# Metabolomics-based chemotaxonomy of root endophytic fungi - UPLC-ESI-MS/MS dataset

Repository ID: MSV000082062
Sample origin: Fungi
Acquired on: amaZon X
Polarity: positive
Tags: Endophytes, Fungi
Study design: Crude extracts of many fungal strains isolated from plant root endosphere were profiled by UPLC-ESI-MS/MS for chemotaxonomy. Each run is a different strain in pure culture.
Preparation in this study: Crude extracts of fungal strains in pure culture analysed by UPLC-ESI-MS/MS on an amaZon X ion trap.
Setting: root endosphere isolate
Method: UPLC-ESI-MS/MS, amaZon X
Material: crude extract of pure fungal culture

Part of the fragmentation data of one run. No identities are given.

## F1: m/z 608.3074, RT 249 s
m/z: 297.0844 310.1158 326.9591 333.8815 336.0631 341.8970 373.8657 375.9905 377.1801 407.9803 414.9286 434.8364 450.9433 451.9307 454.1158 473.8684 476.8384 507.9908 534.5074 546.2222 548.0500 554.4924 573.3033 574.2680 574.4325 588.1493 589.0610 591.2257
relative abundance: 224 273 170 240 300 174 250 181 187 184 222 349 192 202 189 385 278 209 271 396 194 257 302 999 188 282 387 238

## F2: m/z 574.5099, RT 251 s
m/z: 236.8797 266.8354 287.8968 314.8655 340.0284 349.9595 359.8654 378.0224 394.0223 396.2678 412.1632 413.1042 414.2053 439.7720 440.7744 482.2719 510.9122 512.0839 514.1386 522.2406 527.9868 528.7299 536.1809 541.9992 553.8919 554.2048 556.2165 558.2711
relative abundance: 52 43 55 35 55 43 37 59 107 145 999 122 406 37 35 52 68 39 54 45 71 39 37 58 64 43 81 956

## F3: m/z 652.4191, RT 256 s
m/z: 272.0360 301.9619 352.9904 360.9796 362.9279 399.8344 409.8656 447.9734 448.9494 450.0636 450.9483 453.5549 480.8891 483.9286 500.7110 513.0217 520.6841 537.6794 539.9100 574.0499 590.1884 591.1537 621.1215 632.1625 633.1721 635.1375 635.3663 636.1190
relative abundance: 152 116 130 118 212 133 251 999 250 125 130 126 132 205 158 178 113 145 150 134 165 194 142 356 245 201 149 185

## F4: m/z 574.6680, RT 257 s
m/z: 253.2014 332.8564 356.9504 369.9644 382.7753 383.9016 384.2355 384.7423 391.9456 394.1731 396.1183 409.8984 412.1659 413.1422 414.1819 422.2425 443.8654 446.7733 458.0234 511.0765 530.0479 539.8047 554.2895 555.0620 556.0425 556.3689 557.0669 558.2723
relative abundance: 32 151 80 41 47 50 61 44 52 59 56 36 205 40 374 33 38 59 31 39 32 39 56 75 41 64 49 999

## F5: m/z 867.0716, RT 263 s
m/z: 412.1866 413.9835 414.1662 558.1824 576.3074 704.4127 719.4720 720.4182 721.4639 722.4500 803.1881 832.6473 847.2089 849.2984 850.5513
relative abundance: 58 38 38 22 31 49 28 359 57 302 42 32 64 31 999

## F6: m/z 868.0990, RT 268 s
m/z: 396.1024 412.2042 413.1798 573.8656 704.4048 705.3502 720.4173 721.3426 722.4337 723.4103 731.9594 806.9167 808.4963 811.6782 848.4033 849.3566 850.5580 851.5417 866.5731
relative abundance: 54 50 21 22 52 21 98 36 148 51 21 28 26 21 22 34 999 488 133

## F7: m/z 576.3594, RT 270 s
m/z: 217.8968 333.9246 334.9623 365.9683 380.1573 394.1036 395.1986 398.0041 412.1359 413.0304 414.1245 450.8969 513.3384 514.1103 525.2102 531.3117 538.1776 540.0376 541.1332 541.7723 556.0286 556.3499 557.1034 558.1879 559.3359 560.2937 560.4655 574.2247
relative abundance: 192 122 101 137 278 102 128 209 338 130 317 108 140 146 196 119 139 100 162 197 197 240 207 840 148 999 115 286

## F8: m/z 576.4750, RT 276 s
m/z: 380.1636 381.1536 382.1909 394.1184 395.1534 396.0906 396.2684 397.0863 412.1473 413.1481 413.2435 414.1712 415.1523 558.3159 559.3086 560.3577 574.2875
relative abundance: 61 31 23 68 22 43 31 28 605 194 28 999 271 123 68 30 476

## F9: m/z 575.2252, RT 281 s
m/z: 380.1667 381.2559 394.1281 395.1043 396.1656 400.0792 412.1379 413.1068 414.1500 415.1252 555.1077 557.1726
relative abundance: 69 68 137 36 84 21 999 232 541 139 32 34

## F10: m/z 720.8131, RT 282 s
m/z: 372.8969 380.0616 394.1276 395.1523 396.1154 412.1422 413.0745 414.0925 446.9282 561.0863 574.2872 575.3070 576.2650 586.9677 589.0043 658.3521 666.3668 673.1024 685.1155 688.3406 691.1514 693.0251 700.2473 701.2381 702.4053 703.2294 704.3936 718.3936
relative abundance: 29 121 95 30 95 536 185 226 27 26 999 390 764 28 27 28 30 30 27 76 32 32 124 69 81 34 160 35

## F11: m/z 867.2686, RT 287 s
m/z: 380.1881 381.1569 394.1484 395.1455 396.2225 412.1115 413.1575 414.1361 464.8828 574.3196 576.2970 718.5903 719.4684 720.4658 721.4244 722.4427 723.4100 847.2918 848.1365 848.5917 850.5443 864.4263
relative abundance: 70 25 23 23 42 340 102 160 36 26 49 22 23 999 478 699 137 30 26 41 96 67

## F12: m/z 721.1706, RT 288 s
m/z: 342.9361 380.0991 382.1264 394.2071 396.1484 397.1289 398.1714 399.0538 400.9775 412.1736 413.1379 414.2012 415.1909 558.3483 560.3497 561.2642 574.3069 575.2783 576.3313 577.3108 585.9376 669.0754 671.0668 700.9910 702.1759 702.9933 703.2866 704.4164
relative abundance: 31 58 33 33 87 48 117 86 71 259 111 380 60 24 395 36 544 121 999 121 26 29 29 29 49 29 34 177

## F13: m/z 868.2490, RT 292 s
m/z: 378.1753 379.2044 396.1782 414.2050 415.1795 576.2985 720.4683 722.4605 723.4243 724.4762 850.5266 851.5289 866.4861
relative abundance: 156 27 49 224 44 50 34 999 388 64 162 56 46

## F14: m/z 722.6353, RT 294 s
m/z: 323.9423 378.0986 380.2318 396.1452 397.0935 398.1980 400.8510 401.9415 402.8767 412.1325 414.1996 415.1605 560.1906 561.3109 574.2677 576.3314 577.3267 578.3390 579.3654 659.1154 672.3856 702.0079 702.2581 704.0262 704.2428 704.4982 705.2084 720.3766
relative abundance: 26 42 35 41 27 37 48 33 71 64 449 90 51 28 55 999 323 103 27 27 29 45 82 36 50 80 49 154

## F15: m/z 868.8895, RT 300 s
m/z: 378.1460 379.1124 396.1338 398.1533 412.1921 414.1540 414.2510 415.1850 416.2133 577.2820 704.4780 706.4833 720.5743 721.3819 722.4417 723.4359 724.4467 836.4169 848.2722 849.3702 850.4965 851.5595 852.4880 866.5506
relative abundance: 79 32 49 87 55 290 42 68 56 33 32 34 33 33 999 385 461 20 28 33 363 226 32 131

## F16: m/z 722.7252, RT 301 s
m/z: 378.1906 380.1993 396.1737 398.1301 399.1288 402.8523 413.2214 414.1242 415.2017 416.2416 560.4413 561.3707 574.2435 575.2754 576.2800 577.2409 578.2200 598.2094 600.2728 630.2556 631.2589 686.2268 702.1170 702.2800 703.1838 704.3954 705.3878 720.3719
relative abundance: 621 111 153 118 82 90 82 648 131 212 118 143 181 72 765 296 155 84 112 110 96 132 189 76 146 999 480 78

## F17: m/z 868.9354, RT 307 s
m/z: 380.2057 398.2208 399.2547 414.2015 560.3535 561.3246 562.3539 706.4683 707.0130 707.4314 708.4437 722.4450 723.4295 724.3730 850.5336 851.5212 866.5156
relative abundance: 44 109 38 48 308 99 31 999 20 447 125 206 82 31 82 32 50

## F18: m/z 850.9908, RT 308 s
m/z: 364.2017 378.2012 379.1790 380.1248 396.1801 397.2088 398.1465 558.3094 560.3667 704.4821 705.4327 706.4063
relative abundance: 63 47 32 40 227 47 108 48 54 999 428 613

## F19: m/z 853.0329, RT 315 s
m/z: 398.2224 399.1426 399.4042 560.3723 561.3502 706.4707 707.4003 707.5488 708.4524
relative abundance: 169 48 21 44 34 999 375 44 107

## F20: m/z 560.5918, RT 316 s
m/z: 380.1332 383.1458 396.0987 398.1770 399.1973 400.1785 558.3195
relative abundance: 138 31 54 999 235 42 35

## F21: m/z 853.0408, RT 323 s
m/z: 380.1765 398.1890 399.2224 560.3154 561.2700 706.4776 707.4291 708.4008 850.5020
relative abundance: 30 220 48 32 23 999 486 108 30

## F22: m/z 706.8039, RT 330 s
m/z: 366.1449 380.1739 381.0837 384.0923 396.1922 398.1877 399.2010 426.1656 451.0710 466.0277 468.2350 469.1884 558.3612 559.3278 560.3125 561.3287 562.2885 630.4125 631.4170 685.9675 686.2806 688.3489 689.1452 704.4460
relative abundance: 23 143 59 24 28 402 100 52 21 20 23 29 376 179 999 424 69 27 27 23 38 23 38 490

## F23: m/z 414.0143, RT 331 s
m/z: 133.9646 142.0501 154.8346 157.0019 164.9594 184.9905 193.0259 204.0970 206.0842 208.9904 225.8341 226.9279 232.0275 251.0683 251.9942 269.0422 272.9281 314.1467 351.1143 352.9901 368.9247 382.0919 394.1635 395.0779 396.1678 397.2195 398.1401 412.1536
relative abundance: 33 68 36 33 39 62 42 82 35 42 33 31 33 67 77 168 68 53 35 30 37 147 85 67 999 256 34 79

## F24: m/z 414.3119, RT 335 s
m/z: 150.0504 157.0720 170.9727 172.9685 182.0218 193.8658 194.9264 211.0677 214.9907 219.0218 220.9907 227.0844 232.1468 251.0325 267.0063 268.0467 316.7719 325.0528 332.8341 340.0931 381.9937 394.1115 394.9967 396.1617 396.8412 397.1667 399.0223 412.1327
relative abundance: 45 20 39 64 32 33 55 26 44 31 22 36 23 64 61 33 23 27 26 27 76 52 23 533 32 256 41 999

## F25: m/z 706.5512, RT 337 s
m/z: 380.1086 396.1178 398.1467 399.2520 426.1092 427.1158 493.1351 494.1758 558.2495 559.3054 560.3440 561.3172 562.2936 602.3433 616.3394 630.3929 645.3285 646.1970 658.4724 660.2241 668.3096 670.2008 675.3350 686.0756 686.3672 687.2466 688.1213 704.4091
relative abundance: 42 39 236 44 35 35 42 35 96 47 999 365 46 44 43 61 35 28 30 37 32 51 60 102 51 111 41 159

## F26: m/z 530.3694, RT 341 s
m/z: 314.0425 327.0850 342.0219 346.9999 355.8968 367.1128 380.1959 383.0406 396.1160 398.1205 399.1487 400.0233 416.9215 434.9065 437.1558 437.7731 464.5558 470.9773 481.2308 484.1265 486.9594 491.9366 492.1313 496.0366 510.1402 511.1610 512.2374 513.0279
relative abundance: 150 218 177 161 310 136 302 146 133 351 259 247 179 205 187 229 160 205 221 205 154 144 165 178 999 830 429 273

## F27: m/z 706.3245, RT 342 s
m/z: 231.9721 344.9593 380.1846 389.8661 398.1688 399.1906 484.9528 490.1658 558.2426 560.3367 561.3040 562.3174 566.1923 574.0848 588.9907 594.2271 630.5346 631.3907 647.2693 658.0217 671.1279 686.1252 686.3768 687.1540 687.6768 688.2325 689.2614 704.3801
relative abundance: 35 56 95 37 123 110 46 35 52 999 298 49 49 45 36 52 40 47 42 38 41 84 54 106 35 138 37 40

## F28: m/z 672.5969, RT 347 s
m/z: 380.2137 398.2532 399.2254 468.2250 469.2064 528.3141 529.2448 556.2524 558.2891 559.3380 560.2969 561.3048 652.1968 653.2335 654.1406 655.3176
relative abundance: 27 122 42 197 57 74 22 27 999 327 162 32 25 22 21 21

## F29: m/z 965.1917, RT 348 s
m/z: 398.1795 706.4755 707.4595 708.4493 734.4526 764.5778 765.5452 818.5406 819.5402 848.6295 850.5626 851.5427 852.5782 853.6896 920.6407 946.4622 962.6968
relative abundance: 49 222 131 38 20 47 44 70 27 22 999 519 240 60 45 22 51

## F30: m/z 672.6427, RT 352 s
m/z: 265.0635 398.1556 427.0162 428.0351 428.9821 429.9830 430.9302 456.2526 461.1313 468.1187 468.3213 469.1177 513.1534 528.2448 529.2123 558.2841 559.2670 559.4790 560.3630 561.2611 607.9302 625.9219 627.2949 627.8986 652.1864 653.1971 654.3323 655.0934
relative abundance: 65 138 65 249 565 70 100 61 66 161 58 71 59 71 90 999 201 82 253 199 90 74 91 59 68 131 220 80

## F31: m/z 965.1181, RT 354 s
m/z: 398.1664 399.0854 427.0067 560.2879 704.5123 705.4805 706.4522 707.4755 734.4165 735.4531 764.6172 765.5740 776.4027 777.4932 818.5341 819.3922 819.5888 848.4969 849.5052 850.5462 851.5353 852.5618 853.4952 854.5686 920.7336 944.4691 945.4106 962.7197
relative abundance: 52 22 75 24 29 31 249 181 31 31 28 28 74 63 80 24 22 43 45 999 388 306 89 28 27 50 37 45

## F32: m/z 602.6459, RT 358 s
m/z: 366.1592 367.2099 380.1503 381.1296 396.7093 398.1493 399.1802 400.1828 443.1149 445.1156 497.1826 522.9650 529.2764 542.2928 543.2241 543.4576 549.2975 556.1451 564.2444 565.3005 567.2402 575.2864 582.0938 583.1964 584.1309 584.3025 585.1887 586.1884
relative abundance: 52 46 212 63 36 999 293 60 34 34 64 71 50 793 234 45 54 44 47 38 41 48 173 161 121 44 43 97

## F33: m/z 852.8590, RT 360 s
m/z: 380.0867 398.1586 399.1483 422.9553 425.8834 447.9654 560.2788 706.4415 707.4505 708.4566 764.5020 815.3519 819.2583 832.2690 832.9022 833.3433 834.2281 835.1824 835.4875
relative abundance: 35 191 96 26 25 33 44 999 358 59 21 31 22 37 23 38 34 32 20

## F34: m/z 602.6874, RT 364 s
m/z: 292.8984 379.9935 388.7963 398.1353 412.9021 421.1091 423.0938 431.9286 440.9800 445.9311 457.0474 459.9597 484.1645 491.0142 540.1165 542.2371 545.0559 553.1364 557.0355 565.0720 570.1428 570.3381 582.2404 582.9659 583.2494 584.1245 585.0775 586.2083
relative abundance: 160 188 168 999 162 166 208 215 158 202 189 150 151 201 161 681 184 219 438 243 176 150 388 319 669 687 328 209

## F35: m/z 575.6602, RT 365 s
m/z: 183.0730 211.0300 213.1338 228.9988 235.0708 237.0541 251.0789 253.0965 268.9597 277.0995 293.9294 296.9724 307.1781 377.1161 378.8812 390.3735 395.1335 396.0481 397.2438 413.0525 511.1063 545.0504 555.1241 556.1486 557.2440 558.1991 559.0281 559.2509
relative abundance: 96 151 172 100 88 161 357 118 131 90 97 176 91 372 90 89 344 183 103 100 141 113 237 145 999 379 124 96

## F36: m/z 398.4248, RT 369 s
m/z: 126.0714 128.9989 140.9562 142.1141 142.9986 144.0299 145.1243 154.9869 157.0285 159.1307 160.0823 163.9592 166.0528 170.9355 174.0219 183.0533 191.0840 197.0703 211.0464 238.8825 253.0108 254.0248 327.1412 368.1628 380.1920 382.0553 383.1817 396.0843
relative abundance: 310 88 222 141 215 60 130 63 793 291 74 102 99 214 138 89 70 266 310 152 453 282 223 199 253 441 999 122

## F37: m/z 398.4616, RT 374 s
m/z: 126.1080 128.0148 129.0169 141.0307 142.0555 143.0296 144.9350 147.0427 150.0083 157.0056 159.0311 164.0418 169.0198 171.0576 185.0532 198.9745 210.9888 225.0198 242.0022 253.0830 271.0419 327.1331 328.2181 368.0695 380.2064 382.1357 383.1266 396.1344
relative abundance: 253 143 221 148 419 250 398 202 345 985 373 265 138 302 133 136 170 212 137 819 143 999 341 225 379 775 818 314

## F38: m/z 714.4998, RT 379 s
m/z: 366.9172 368.9481 382.9831 383.9930 384.9813 385.9331 386.9466 397.9843 398.9479 399.9380 438.0068 538.1053 555.0920 556.1022 557.0798 560.2365 578.1754 676.1989 677.2885 678.3312 679.2060 694.1517 694.4010 695.1387 695.3156 696.0973 696.3883 697.3773
relative abundance: 627 385 291 298 999 419 256 476 277 231 353 365 535 427 909 295 350 390 375 246 303 550 276 372 414 772 368 486

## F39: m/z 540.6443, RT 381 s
m/z: 200.7725 239.9282 311.1436 326.9702 341.8385 342.0134 358.3708 380.0819 380.4277 381.2028 407.9748 420.9730 425.1734 440.1606 441.1739 480.0219 505.0697 507.0217 508.2093 509.0237 509.1877 510.1404 512.1898 520.1366 521.1902 522.1392 523.1431 524.1473
relative abundance: 59 89 82 64 87 64 57 144 67 126 75 82 63 999 243 75 158 75 69 82 71 208 72 130 172 254 177 118

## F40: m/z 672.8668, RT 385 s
m/z: 380.1238 381.1103 398.1896 399.1435 440.1598 528.2553 558.3047 559.2903 560.3276 561.2814 628.4263 636.2960 653.1266 654.1485 655.1294 670.4591
relative abundance: 28 36 119 37 23 51 999 381 205 27 27 21 32 32 22 21

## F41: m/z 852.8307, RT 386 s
m/z: 375.9225 380.0937 382.9583 398.1626 427.0048 497.0791 508.0179 512.1257 526.1027 560.3829 704.2893 706.4321 707.3746 707.5141 708.3704 726.1276 752.0757 786.2088 787.3275 790.2725 796.0540 822.2453 832.1458 832.3735 833.3549 834.2980 835.3167 835.5441
relative abundance: 39 58 33 300 75 43 36 42 35 106 41 999 381 82 60 38 42 58 38 45 46 38 83 97 153 133 70 50

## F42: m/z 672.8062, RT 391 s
m/z: 366.0448 380.1852 381.1411 382.1615 396.1689 398.1972 399.1340 440.1656 468.2097 528.2173 529.3505 556.0479 556.3922 558.2604 559.2594 560.2568 570.1512 583.4272 611.0844 628.3690 630.3511 635.2707 641.2293 652.2346 653.3066 654.0674 654.3411 655.2564
relative abundance: 39 46 60 45 69 616 124 47 102 195 61 36 35 999 416 152 41 40 35 93 41 63 41 120 161 85 49 176

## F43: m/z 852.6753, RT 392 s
m/z: 350.9781 374.8813 395.1470 398.1818 399.1434 476.0398 498.0034 499.1086 500.9787 522.0259 526.0507 527.1282 560.3611 561.2660 706.4321 707.4290 708.3860 742.0537 787.9943 804.0854 809.3035 815.3904 817.2586 832.0325 832.3940 833.2477 834.3757 835.3217
relative abundance: 27 36 56 999 300 139 33 30 30 28 35 34 27 30 676 353 98 28 28 33 27 35 26 38 69 72 57 35

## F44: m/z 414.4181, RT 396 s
m/z: 141.9671 150.0444 151.0942 162.0335 164.1050 176.0844 178.0550 198.8963 204.0229 204.9720 253.1485 254.3016 258.1469 270.9592 274.0217 329.9028 352.0216 354.2015 376.1019 379.0219 382.1449 383.0921 394.0872 395.1261 395.7722 396.1453 397.1044 412.2581
relative abundance: 40 999 78 44 57 42 90 57 671 27 75 32 31 26 50 39 51 74 69 32 636 148 56 216 57 887 381 89

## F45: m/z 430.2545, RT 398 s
m/z: 179.9743 273.0048 273.9975 393.0065 410.9884 411.1608 412.0428 413.0307
relative abundance: 273 999 141 21 33 38 25 32

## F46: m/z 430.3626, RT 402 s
m/z: 179.9857 273.0117 273.9935
relative abundance: 322 999 136

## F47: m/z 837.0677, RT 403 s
m/z: 355.2091 380.0531 396.1469 409.0843 425.1466 426.0531 426.9918 430.0796 433.0213 462.8034 507.9278 576.1781 585.0609 624.5533 630.5550 631.0762 631.7720 644.2880 659.3344 686.3658 716.2725 775.4301 785.3671 791.1284 799.3676 806.1468 817.1779 817.4210
relative abundance: 121 162 133 226 129 358 178 125 124 144 130 139 251 271 257 999 147 242 162 200 209 125 135 153 192 142 260 305

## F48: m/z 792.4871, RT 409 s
m/z: 366.9410 383.0054 384.9463 417.0127 417.9777 418.9473 430.0077 434.9172 435.9966 443.9762 460.4143 460.9519 485.5354 487.0178 504.1959 507.0070 541.0996 543.0865 634.1749 635.2647 643.1878 661.2373 664.1934 772.3188 773.1212 773.3546 774.2830 775.4157
relative abundance: 369 230 951 304 148 170 275 228 382 181 177 200 154 208 146 167 176 147 467 471 159 999 444 429 328 434 704 149

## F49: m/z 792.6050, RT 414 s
m/z: 366.9943 385.0880 387.0011 430.0411 441.9796 443.1229 460.0058 460.9831 463.1155 481.2041 542.0448 556.2722 634.1868 635.2315 646.9837 661.2282 675.2220 699.3202 737.2141 754.0936 754.4229 756.3698 758.2579 760.3783 772.2711 773.3351 774.3323 775.3449
relative abundance: 125 111 140 132 103 77 168 356 79 103 80 76 185 108 74 89 78 101 76 90 232 116 106 96 780 999 648 291

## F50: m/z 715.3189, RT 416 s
m/z: 280.9780 347.0612 365.0176 366.9722 368.9301 384.9437 386.9779 398.1976 402.8828 460.8795 461.0709 521.2367 550.1206 560.1990 583.2036 595.0973 596.0355 624.2352 654.3093 678.2395 679.2736 682.1727 683.0173 695.2996 696.2215 696.4487 697.3395 698.2290
relative abundance: 113 151 132 401 116 193 169 172 130 146 133 116 113 168 118 125 154 143 204 299 187 170 140 934 999 219 866 428

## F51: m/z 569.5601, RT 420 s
m/z: 314.9326 353.0325 362.9366 396.1469 402.9908 407.0768 436.1094 454.0597 456.8136 472.1601 478.6563 483.0820 488.0377 489.0782 491.1155 506.0980 508.0720 509.1747 510.0914 513.1542 531.3533 536.1320 549.1141 550.2477 550.9841 551.1786 551.4417 552.2134
relative abundance: 75 122 119 86 85 76 111 119 80 102 94 75 112 101 91 159 121 999 173 83 121 83 139 180 98 241 82 145
